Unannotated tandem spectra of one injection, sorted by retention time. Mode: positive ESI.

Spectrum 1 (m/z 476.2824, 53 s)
m=317.1837 i=12
m=335.2459 i=25
m=347.1406 i=19
m=351.1408 i=11
m=359.0613 i=13
m=414.2460 i=32
m=417.1746 i=53
m=419.2267 i=17
m=431.2964 i=14
m=432.6622 i=30
m=442.1571 i=15
m=449.5183 i=16
m=459.2096 i=100
m=460.2918 i=49

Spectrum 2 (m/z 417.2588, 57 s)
m=109.1398 i=17
m=287.0576 i=23
m=304.3247 i=20
m=319.1001 i=26
m=329.1850 i=20
m=345.2709 i=21
m=354.2228 i=31
m=359.2481 i=18
m=372.1451 i=33
m=373.0884 i=44
m=374.9619 i=23
m=382.2123 i=18
m=399.1748 i=100
m=400.1999 i=94

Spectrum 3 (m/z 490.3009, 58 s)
m=328.2345 i=14
m=393.3007 i=14
m=428.3319 i=30
m=429.1314 i=12
m=431.0854 i=21
m=433.3016 i=22
m=446.2880 i=20
m=448.8021 i=15
m=455.3616 i=26
m=456.3567 i=25
m=457.3264 i=15
m=463.4452 i=17
m=473.1891 i=80
m=474.1601 i=100

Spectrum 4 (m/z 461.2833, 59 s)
m=97.0922 i=17
m=165.1957 i=18
m=289.2545 i=41
m=303.2780 i=19
m=341.3332 i=20
m=398.2454 i=43
m=401.0618 i=28
m=403.2032 i=19
m=404.1606 i=25
m=416.1904 i=33
m=417.1440 i=59
m=426.2177 i=50
m=443.3541 i=100
m=444.3117 i=63

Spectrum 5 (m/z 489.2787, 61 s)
m=145.0933 i=17
m=207.1406 i=16
m=233.2162 i=23
m=280.2386 i=18
m=310.8012 i=19
m=391.2655 i=47
m=407.4245 i=17
m=429.2431 i=30
m=433.3876 i=39
m=444.8260 i=79
m=453.3869 i=26
m=454.2946 i=21
m=471.1591 i=100
m=472.2430 i=68

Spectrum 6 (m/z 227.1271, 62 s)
m=113.0974 i=3
m=139.1505 i=5
m=163.2025 i=4
m=165.1170 i=4
m=167.0358 i=7
m=169.0806 i=100
m=181.1379 i=11
m=209.1329 i=40

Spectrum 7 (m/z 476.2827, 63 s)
m=123.0284 i=16
m=169.2166 i=11
m=346.2424 i=35
m=348.6521 i=10
m=397.1932 i=17
m=399.2213 i=12
m=401.3419 i=14
m=413.3883 i=51
m=416.1854 i=13
m=420.2862 i=16
m=431.2439 i=35
m=441.3100 i=38
m=458.2585 i=63
m=459.2552 i=100

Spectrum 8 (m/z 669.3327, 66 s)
m=294.2751 i=10
m=295.3408 i=78
m=339.9007 i=33
m=341.0956 i=7
m=383.2282 i=8
m=441.1440 i=9
m=484.4471 i=13
m=531.7047 i=10
m=609.2609 i=13
m=611.3669 i=8
m=624.9411 i=7
m=639.7549 i=8
m=651.0802 i=29
m=652.3433 i=100

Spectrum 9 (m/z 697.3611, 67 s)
m=181.1363 i=7
m=193.1904 i=7
m=259.0883 i=7
m=305.3509 i=18
m=311.2414 i=8
m=323.3584 i=63
m=340.0094 i=17
m=437.1712 i=7
m=512.5029 i=21
m=567.1852 i=8
m=593.3931 i=7
m=599.6061 i=13
m=679.0736 i=34
m=680.3148 i=100

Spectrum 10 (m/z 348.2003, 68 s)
m=115.0387 i=18
m=169.1277 i=15
m=195.1705 i=12
m=243.1706 i=9
m=270.8154 i=8
m=285.3058 i=43
m=288.0818 i=10
m=302.0134 i=9
m=303.2680 i=36
m=313.3399 i=18
m=319.8248 i=15
m=324.9901 i=12
m=330.3363 i=93
m=331.2346 i=100

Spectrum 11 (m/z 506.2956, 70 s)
m=122.9863 i=22
m=157.1786 i=18
m=169.1388 i=24
m=227.2823 i=18
m=296.9442 i=32
m=376.3994 i=64
m=443.3266 i=49
m=444.9727 i=20
m=446.2867 i=35
m=461.3110 i=51
m=471.3273 i=62
m=488.5504 i=75
m=489.2637 i=100
m=490.1611 i=19

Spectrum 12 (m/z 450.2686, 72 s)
m=137.0771 i=21
m=155.0245 i=18
m=157.1870 i=17
m=265.1363 i=19
m=320.1986 i=27
m=351.2878 i=26
m=352.1982 i=20
m=353.1319 i=26
m=390.2742 i=17
m=405.3253 i=39
m=406.7242 i=39
m=415.2954 i=26
m=432.2375 i=69
m=433.1399 i=100

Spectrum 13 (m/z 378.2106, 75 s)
m=85.0628 i=19
m=99.1306 i=35
m=113.0313 i=50
m=131.1160 i=25
m=157.0982 i=36
m=231.1970 i=24
m=247.7239 i=19
m=265.0952 i=24
m=291.0616 i=22
m=297.2046 i=29
m=315.2445 i=42
m=333.3008 i=17
m=360.2852 i=83
m=361.1964 i=100

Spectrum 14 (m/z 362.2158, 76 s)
m=99.1280 i=29
m=109.1505 i=17
m=113.0778 i=16
m=157.1743 i=12
m=215.2310 i=11
m=232.2560 i=39
m=288.1788 i=15
m=299.2142 i=18
m=302.3104 i=13
m=306.2727 i=12
m=307.2866 i=9
m=317.0688 i=59
m=344.2910 i=48
m=345.2054 i=100

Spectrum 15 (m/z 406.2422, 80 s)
m=95.1310 i=21
m=97.1262 i=29
m=115.1031 i=28
m=123.1317 i=24
m=169.1852 i=23
m=201.2405 i=21
m=276.2452 i=51
m=300.6820 i=21
m=325.1897 i=21
m=343.0823 i=95
m=361.1382 i=81
m=371.2295 i=29
m=388.2117 i=77
m=389.1662 i=100

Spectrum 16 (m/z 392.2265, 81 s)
m=101.0732 i=18
m=113.0925 i=27
m=123.0532 i=28
m=148.9752 i=87
m=150.0162 i=42
m=219.1933 i=18
m=262.1984 i=30
m=279.1813 i=39
m=280.1554 i=100
m=329.2865 i=21
m=347.2299 i=31
m=357.2017 i=44
m=374.4175 i=54
m=375.2549 i=70

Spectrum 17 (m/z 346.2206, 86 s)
m=109.1483 i=10
m=111.1247 i=12
m=112.9901 i=15
m=123.0654 i=9
m=215.0640 i=16
m=221.1783 i=12
m=265.0182 i=11
m=269.1761 i=10
m=283.0949 i=32
m=301.2256 i=58
m=303.2170 i=14
m=311.2416 i=52
m=328.2470 i=48
m=329.2468 i=100

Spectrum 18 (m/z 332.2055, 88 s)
m=99.0777 i=7
m=123.0659 i=6
m=141.1371 i=7
m=169.0386 i=14
m=202.1317 i=6
m=221.1133 i=6
m=227.2540 i=7
m=255.1950 i=12
m=269.1927 i=12
m=287.2422 i=36
m=297.2071 i=31
m=314.3121 i=32
m=315.1078 i=100
m=315.8902 i=6

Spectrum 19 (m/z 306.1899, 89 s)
m=97.1345 i=10
m=99.0205 i=9
m=113.0273 i=9
m=125.1695 i=8
m=143.1852 i=8
m=218.1634 i=10
m=223.2651 i=8
m=228.8844 i=12
m=243.0892 i=49
m=247.8930 i=11
m=260.1873 i=8
m=261.2410 i=13
m=288.1409 i=36
m=289.1968 i=100

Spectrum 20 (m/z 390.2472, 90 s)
m=123.1021 i=31
m=141.1658 i=24
m=227.2499 i=26
m=229.0840 i=31
m=260.1812 i=32
m=306.2348 i=25
m=327.1662 i=83
m=330.3417 i=56
m=345.1862 i=100
m=346.9458 i=29
m=355.1563 i=49
m=362.1468 i=24
m=372.3420 i=28
m=373.2083 i=100

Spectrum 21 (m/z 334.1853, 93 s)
m=101.1150 i=23
m=109.1111 i=24
m=111.0669 i=17
m=113.1151 i=54
m=125.1590 i=16
m=149.0425 i=17
m=156.9590 i=21
m=215.1221 i=16
m=239.2339 i=16
m=275.9616 i=17
m=289.2512 i=43
m=299.1469 i=20
m=316.3091 i=60
m=317.1875 i=100

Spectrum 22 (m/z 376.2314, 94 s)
m=97.0774 i=10
m=113.0789 i=11
m=123.1411 i=10
m=157.1316 i=23
m=169.2209 i=7
m=173.2037 i=8
m=181.2328 i=11
m=246.1746 i=15
m=313.1522 i=24
m=331.2464 i=29
m=340.1100 i=8
m=341.3581 i=34
m=359.2743 i=59
m=376.2283 i=100

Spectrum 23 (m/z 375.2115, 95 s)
m=123.1502 i=21
m=141.1351 i=23
m=180.9727 i=25
m=252.0959 i=24
m=277.2290 i=23
m=285.8690 i=21
m=301.3145 i=22
m=302.0378 i=36
m=311.9834 i=44
m=315.1267 i=82
m=331.1953 i=31
m=341.2192 i=21
m=357.1819 i=65
m=358.2677 i=100

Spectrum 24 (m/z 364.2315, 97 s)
m=115.0923 i=74
m=123.1348 i=29
m=203.2231 i=18
m=232.0322 i=17
m=233.2108 i=21
m=251.2231 i=39
m=267.0223 i=24
m=285.0550 i=28
m=290.1073 i=17
m=301.1726 i=97
m=305.1715 i=12
m=307.1891 i=14
m=346.6771 i=100
m=347.2936 i=48

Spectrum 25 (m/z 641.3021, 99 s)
m=295.1189 i=20
m=297.3531 i=10
m=306.1705 i=7
m=340.0334 i=53
m=398.2789 i=9
m=435.2411 i=8
m=461.4023 i=8
m=526.9712 i=8
m=542.9846 i=7
m=553.2430 i=13
m=579.0220 i=16
m=597.6395 i=21
m=623.2009 i=49
m=624.1715 i=100

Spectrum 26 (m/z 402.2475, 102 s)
m=211.1615 i=23
m=255.0997 i=52
m=271.2641 i=41
m=305.0062 i=28
m=325.2734 i=33
m=329.2910 i=25
m=340.2840 i=41
m=343.0947 i=35
m=357.4111 i=32
m=358.2599 i=62
m=366.7686 i=39
m=368.4192 i=58
m=385.3335 i=100
m=386.1835 i=39

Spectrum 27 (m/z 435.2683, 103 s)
m=101.1147 i=17
m=123.1432 i=27
m=137.1753 i=11
m=232.1438 i=20
m=263.2150 i=16
m=373.2540 i=16
m=375.1742 i=14
m=377.2297 i=22
m=385.3480 i=11
m=391.2650 i=100
m=392.8256 i=14
m=400.2838 i=15
m=401.1615 i=12
m=419.2879 i=42

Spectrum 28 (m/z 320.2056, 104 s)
m=99.1231 i=25
m=100.9696 i=13
m=123.1013 i=12
m=157.1616 i=16
m=185.1786 i=10
m=201.2536 i=9
m=211.1464 i=8
m=257.1221 i=19
m=275.1456 i=34
m=278.9698 i=11
m=285.0232 i=31
m=291.0791 i=8
m=302.1888 i=26
m=303.1147 i=100

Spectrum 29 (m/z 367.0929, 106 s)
m=133.1522 i=5
m=169.0465 i=4
m=193.1431 i=5
m=195.1655 i=6
m=227.1060 i=6
m=237.0482 i=8
m=307.2194 i=10
m=308.1859 i=8
m=309.0356 i=100
m=321.2261 i=6
m=331.3186 i=8
m=332.2851 i=5
m=340.0912 i=48
m=349.2902 i=55

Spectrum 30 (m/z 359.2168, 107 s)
m=127.0092 i=20
m=151.0817 i=12
m=165.0563 i=16
m=229.2250 i=13
m=245.2188 i=16
m=249.0713 i=26
m=251.1281 i=25
m=267.2153 i=21
m=272.2253 i=13
m=313.3666 i=34
m=314.3588 i=100
m=323.2003 i=45
m=341.1839 i=48
m=342.1253 i=54

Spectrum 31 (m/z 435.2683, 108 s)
m=123.0843 i=27
m=199.1626 i=21
m=323.0477 i=26
m=347.2304 i=23
m=361.4152 i=30
m=372.3574 i=35
m=375.1271 i=31
m=376.3212 i=25
m=377.3412 i=36
m=390.2016 i=45
m=391.2406 i=42
m=399.0888 i=29
m=417.2816 i=100
m=418.1815 i=75

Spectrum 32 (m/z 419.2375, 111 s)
m=99.1101 i=18
m=127.1554 i=23
m=233.2846 i=18
m=275.2616 i=51
m=280.9307 i=17
m=289.1018 i=27
m=293.2911 i=20
m=328.3709 i=15
m=342.0968 i=18
m=345.3319 i=24
m=356.3657 i=29
m=359.2151 i=23
m=401.3829 i=100
m=402.2294 i=45

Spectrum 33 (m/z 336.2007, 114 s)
m=136.0779 i=22
m=143.0896 i=14
m=187.2094 i=22
m=218.9797 i=14
m=221.0226 i=11
m=262.2985 i=11
m=270.7819 i=10
m=274.0242 i=18
m=279.9865 i=17
m=291.2516 i=25
m=294.2500 i=11
m=301.2621 i=36
m=318.3130 i=61
m=319.2079 i=100

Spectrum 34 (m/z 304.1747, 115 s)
m=99.0946 i=12
m=113.1183 i=10
m=127.0786 i=7
m=131.1636 i=7
m=141.1318 i=8
m=159.0816 i=4
m=169.1492 i=6
m=211.0271 i=6
m=241.2321 i=22
m=259.2007 i=17
m=261.1711 i=7
m=269.0984 i=13
m=286.3181 i=15
m=287.1844 i=100

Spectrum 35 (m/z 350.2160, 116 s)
m=115.0880 i=13
m=157.1315 i=37
m=175.1314 i=13
m=187.0706 i=28
m=220.0057 i=42
m=269.1651 i=18
m=273.2690 i=13
m=276.1386 i=15
m=287.0837 i=16
m=289.1390 i=17
m=305.2704 i=25
m=315.1227 i=17
m=332.2783 i=100
m=333.2777 i=21

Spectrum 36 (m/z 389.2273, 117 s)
m=249.1049 i=12
m=275.1853 i=12
m=283.1364 i=18
m=308.1475 i=13
m=325.2830 i=16
m=326.1765 i=34
m=327.3160 i=14
m=329.1807 i=13
m=331.1183 i=16
m=343.3316 i=27
m=344.0962 i=25
m=345.0754 i=18
m=371.1621 i=83
m=372.2737 i=100

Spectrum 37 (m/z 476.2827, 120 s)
m=111.0733 i=17
m=151.1174 i=23
m=169.0461 i=20
m=215.9900 i=18
m=333.2581 i=19
m=346.3513 i=18
m=347.3748 i=25
m=379.0489 i=17
m=384.1843 i=17
m=389.3897 i=24
m=432.3609 i=25
m=449.1414 i=31
m=459.1087 i=72
m=460.3048 i=100

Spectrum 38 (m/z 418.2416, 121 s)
m=123.0258 i=10
m=139.0217 i=12
m=153.0825 i=13
m=157.0081 i=16
m=245.3061 i=14
m=288.3179 i=14
m=314.9544 i=12
m=355.3148 i=55
m=361.0236 i=12
m=373.2956 i=71
m=374.3501 i=17
m=383.1943 i=13
m=400.2942 i=39
m=401.2751 i=100

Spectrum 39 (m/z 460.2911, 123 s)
m=123.0692 i=26
m=141.1781 i=20
m=255.2074 i=21
m=289.2041 i=84
m=303.2240 i=22
m=307.2566 i=28
m=329.1170 i=28
m=398.2961 i=50
m=402.2604 i=20
m=416.4185 i=27
m=417.2708 i=34
m=426.3182 i=32
m=443.3188 i=100
m=444.3555 i=99

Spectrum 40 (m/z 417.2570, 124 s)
m=237.0964 i=13
m=255.1998 i=19
m=287.1912 i=22
m=328.1805 i=12
m=328.9744 i=22
m=342.9089 i=16
m=354.0606 i=26
m=358.2135 i=14
m=361.3081 i=30
m=372.4070 i=47
m=374.0562 i=19
m=375.3415 i=16
m=399.2575 i=100
m=400.2320 i=71

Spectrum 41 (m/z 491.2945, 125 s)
m=109.1380 i=18
m=123.1049 i=22
m=182.9841 i=16
m=285.3531 i=18
m=362.1557 i=54
m=411.2416 i=16
m=418.2715 i=22
m=429.2880 i=39
m=432.3437 i=40
m=441.1555 i=20
m=447.1885 i=54
m=457.3745 i=39
m=474.3031 i=100
m=475.2771 i=85

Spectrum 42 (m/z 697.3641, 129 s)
m=194.9120 i=7
m=305.3701 i=13
m=323.2988 i=100
m=340.0465 i=26
m=340.9376 i=7
m=511.3557 i=11
m=512.3813 i=12
m=577.4719 i=8
m=578.9966 i=8
m=623.3505 i=8
m=639.0281 i=8
m=675.3939 i=15
m=679.3788 i=33
m=680.3883 i=93

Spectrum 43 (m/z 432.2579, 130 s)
m=219.2020 i=19
m=275.1376 i=25
m=293.1703 i=17
m=307.2452 i=17
m=320.9105 i=30
m=322.9472 i=19
m=348.0926 i=17
m=370.1467 i=21
m=375.0016 i=21
m=388.1997 i=25
m=389.0593 i=21
m=414.4392 i=23
m=415.1532 i=60
m=416.1585 i=100

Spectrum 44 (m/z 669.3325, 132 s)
m=253.2229 i=3
m=277.3070 i=5
m=340.1045 i=13
m=367.1443 i=3
m=425.3289 i=4
m=484.3542 i=3
m=499.0452 i=3
m=571.3796 i=3
m=623.8517 i=6
m=624.9908 i=4
m=634.4931 i=8
m=650.6813 i=11
m=652.3652 i=100

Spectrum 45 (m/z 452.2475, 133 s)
m=111.1475 i=13
m=157.1193 i=17
m=163.1536 i=14
m=165.1123 i=17
m=193.1862 i=12
m=201.0595 i=11
m=290.1582 i=11
m=302.2733 i=13
m=380.9760 i=17
m=395.1815 i=28
m=417.3239 i=13
m=434.3804 i=100
m=435.2395 i=55
m=436.1072 i=13

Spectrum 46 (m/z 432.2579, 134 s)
m=99.1153 i=9
m=123.1398 i=6
m=153.1573 i=6
m=171.1171 i=6
m=213.0247 i=6
m=302.2736 i=12
m=323.0840 i=10
m=329.1596 i=8
m=369.1465 i=18
m=372.9491 i=9
m=387.2121 i=35
m=397.2055 i=15
m=414.1435 i=13
m=415.2179 i=100

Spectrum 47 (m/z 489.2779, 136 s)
m=259.1483 i=32
m=269.2997 i=25
m=288.8303 i=25
m=341.3353 i=24
m=369.1859 i=52
m=388.2640 i=27
m=391.1445 i=40
m=408.2188 i=44
m=426.4170 i=43
m=429.1545 i=44
m=431.2843 i=44
m=444.6530 i=30
m=471.1503 i=46
m=472.2811 i=100

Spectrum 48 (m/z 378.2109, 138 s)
m=99.1147 i=72
m=113.1465 i=50
m=115.1334 i=32
m=123.1020 i=58
m=141.1706 i=33
m=142.1819 i=24
m=157.0844 i=41
m=248.2366 i=66
m=315.1799 i=52
m=333.3228 i=45
m=342.1567 i=24
m=343.2835 i=44
m=360.2754 i=87
m=361.1911 i=100

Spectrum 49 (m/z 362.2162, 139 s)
m=79.0772 i=11
m=95.1234 i=9
m=99.0660 i=14
m=113.0186 i=16
m=139.0349 i=17
m=141.1464 i=13
m=157.2032 i=10
m=232.1911 i=10
m=299.1647 i=18
m=303.1868 i=15
m=317.1129 i=27
m=327.1543 i=10
m=343.9680 i=8
m=345.1295 i=100

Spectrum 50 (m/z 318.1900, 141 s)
m=97.0373 i=13
m=109.1276 i=7
m=111.1206 i=6
m=123.0918 i=7
m=127.1061 i=6
m=157.1477 i=15
m=168.9850 i=10
m=241.1345 i=6
m=243.2589 i=6
m=255.1946 i=12
m=273.1176 i=19
m=283.1964 i=8
m=300.3128 i=23
m=301.1237 i=100

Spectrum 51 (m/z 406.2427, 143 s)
m=99.0981 i=18
m=123.1468 i=28
m=141.0869 i=25
m=155.1536 i=18
m=157.1453 i=25
m=276.2775 i=91
m=285.2903 i=26
m=287.7024 i=18
m=343.1902 i=53
m=346.3776 i=28
m=361.3445 i=70
m=371.0380 i=50
m=388.3649 i=97
m=389.2065 i=100

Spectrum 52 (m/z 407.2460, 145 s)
m=97.1064 i=14
m=99.0279 i=15
m=111.1330 i=16
m=115.1414 i=15
m=155.1167 i=10
m=157.0696 i=13
m=278.1970 i=12
m=345.3085 i=21
m=351.2670 i=14
m=362.3663 i=12
m=363.2682 i=15
m=373.1486 i=13
m=390.3289 i=100
m=391.2326 i=42

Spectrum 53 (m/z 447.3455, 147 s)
m=85.1058 i=20
m=141.1351 i=66
m=149.1665 i=5
m=289.1228 i=100
m=307.2519 i=37
m=327.2637 i=3
m=384.3012 i=6
m=388.8269 i=3
m=402.2604 i=8
m=403.1785 i=4
m=412.2695 i=4
m=429.1563 i=13
m=430.1588 i=7
m=431.1593 i=18

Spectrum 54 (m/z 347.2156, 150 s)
m=97.0887 i=25
m=121.1251 i=11
m=123.1166 i=13
m=139.1404 i=10
m=185.2228 i=9
m=217.2312 i=8
m=245.0854 i=9
m=274.2695 i=15
m=285.2007 i=22
m=288.2047 i=9
m=295.1250 i=15
m=303.1205 i=35
m=313.1453 i=17
m=330.9417 i=100

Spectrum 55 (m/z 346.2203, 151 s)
m=99.0479 i=5
m=169.1649 i=5
m=183.1342 i=6
m=216.1449 i=10
m=225.2440 i=7
m=269.0265 i=6
m=283.2116 i=19
m=284.1205 i=4
m=287.2640 i=5
m=295.1676 i=8
m=301.2981 i=25
m=328.1707 i=17
m=329.1845 i=100
m=329.9003 i=5

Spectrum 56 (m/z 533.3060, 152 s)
m=123.1375 i=22
m=255.1598 i=22
m=328.1537 i=25
m=414.3381 i=32
m=418.9710 i=30
m=426.4328 i=25
m=434.9635 i=27
m=469.3534 i=23
m=470.3895 i=23
m=487.0886 i=29
m=488.6702 i=21
m=498.4481 i=34
m=515.1948 i=100
m=516.3154 i=49

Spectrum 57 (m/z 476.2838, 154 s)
m=157.0494 i=15
m=169.0727 i=11
m=223.1206 i=9
m=346.3108 i=42
m=362.9637 i=9
m=378.4540 i=15
m=395.2784 i=19
m=413.2042 i=37
m=416.3108 i=19
m=431.2215 i=34
m=432.2728 i=9
m=441.2143 i=36
m=458.2239 i=23
m=459.2244 i=100

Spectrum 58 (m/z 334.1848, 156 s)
m=111.1050 i=14
m=113.0493 i=24
m=115.1418 i=24
m=131.1759 i=12
m=145.1736 i=13
m=167.1459 i=18
m=169.1445 i=38
m=205.0509 i=25
m=260.8794 i=32
m=271.2493 i=20
m=289.1667 i=74
m=299.1818 i=17
m=316.2030 i=82
m=317.1988 i=100

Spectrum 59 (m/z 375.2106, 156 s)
m=98.8743 i=23
m=125.8776 i=24
m=130.0502 i=24
m=139.9173 i=23
m=178.0580 i=22
m=213.2615 i=31
m=238.9606 i=28
m=247.0930 i=100
m=276.9312 i=28
m=300.3539 i=25
m=359.1049 i=30

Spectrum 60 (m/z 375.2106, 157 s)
m=127.0803 i=15
m=189.2147 i=13
m=277.0375 i=23
m=288.3269 i=14
m=311.9054 i=30
m=314.8840 i=15
m=329.1682 i=33
m=330.2707 i=50
m=331.2142 i=25
m=339.2962 i=17
m=340.2776 i=17
m=357.1906 i=76
m=358.2190 i=100
m=359.0541 i=35

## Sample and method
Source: Homo sapiens
Mass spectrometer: LTQ Orbitrap Velos
Sample: method: lipidomics, positive mode, HSS T3 column, LTQ Orbitrap Velos; extract: MPLEx chloroform phase (lipids); time: 12 h; material: primary human microvascular endothelial cells; treatment: icMERS-CoV infection
Project: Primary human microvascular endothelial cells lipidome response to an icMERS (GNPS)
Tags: omics, lipidomics, MERS-CoV
